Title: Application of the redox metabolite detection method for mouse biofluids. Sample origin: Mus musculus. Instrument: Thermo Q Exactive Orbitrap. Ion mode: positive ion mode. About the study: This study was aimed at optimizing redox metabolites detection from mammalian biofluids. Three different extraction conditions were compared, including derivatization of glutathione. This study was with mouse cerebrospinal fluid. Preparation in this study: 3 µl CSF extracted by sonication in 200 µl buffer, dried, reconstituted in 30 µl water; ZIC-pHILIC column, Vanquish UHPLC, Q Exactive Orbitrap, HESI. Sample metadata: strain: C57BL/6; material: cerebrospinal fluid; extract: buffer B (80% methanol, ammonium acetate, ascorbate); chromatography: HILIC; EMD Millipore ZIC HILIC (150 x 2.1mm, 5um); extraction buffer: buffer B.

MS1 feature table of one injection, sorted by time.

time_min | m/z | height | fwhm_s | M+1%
7.53 | 173.081 | 3.5e4 | 21 | -
7.53 | 251.988 | 3.1e4 | 18 | -
7.53 | 239.128 | 2.3e4 | 15 | -
7.53 | 539.164 | 2.1e4 | 6 | -
7.53 | 370.431 | 1.9e4 | 20 | -
7.55 | 122.060 | 2.5e4 | 18 | -
7.55 | 658.508 | 2.2e4 | 15 | -
7.55 | 158.190 | 2.1e4 | 21 | -
7.55 | 125.038 | 2.1e4 | 11 | -
7.58 | 600.467 | 2.1e4 | 20 | -
7.58 | 293.174 | 2.0e4 | 21 | -
7.58 | 388.341 | 1.7e4 | 23 | -
7.60 | 362.211 | 4.0e4 | 197 | -
7.60 | 138.091 | 2.9e4 | 35 | -
7.60 | 200.055 | 2.6e4 | 17 | -
7.60 | 170.129 | 2.6e4 | 27 | -
7.60 | 256.175 | 2.6e4 | 33 | -
7.60 | 326.378 | 2.6e4 | 93 | -
7.60 | 234.149 | 2.3e4 | 18 | -
7.60 | 275.164 | 2.3e4 | 14 | -
7.60 | 317.149 | 2.2e4 | 18 | -
7.60 | 195.138 | 2.0e4 | 9 | -
7.60 | 205.137 | 2.0e4 | 23 | -
7.60 | 220.133 | 1.8e4 | 15 | -
7.63 | 118.123 | 8.0e4 | 20 | -
7.63 | 240.969 | 4.8e4 | 11 | -
7.63 | 476.321 | 3.7e4 | 92 | -
7.63 | 198.112 | 3.5e4 | 253 | -
7.63 | 242.150 | 3.4e4 | 20 | -
7.63 | 225.196 | 3.3e4 | 330 | -
7.63 | 144.175 | 2.8e4 | 89 | -
7.63 | 244.933 | 2.6e4 | 18 | -
7.63 | 194.154 | 2.5e4 | 14 | -
7.63 | 156.102 | 2.4e4 | 32 | -
7.63 | 439.382 | 2.2e4 | 11 | -
7.63 | 180.102 | 2.0e4 | 15 | -
7.63 | 237.017 | 2.0e4 | 17 | -
7.63 | 135.044 | 1.9e4 | 9 | -
7.63 | 268.190 | 1.8e4 | 20 | -
7.65 | 122.081 | 5.3e4 | 23 | -
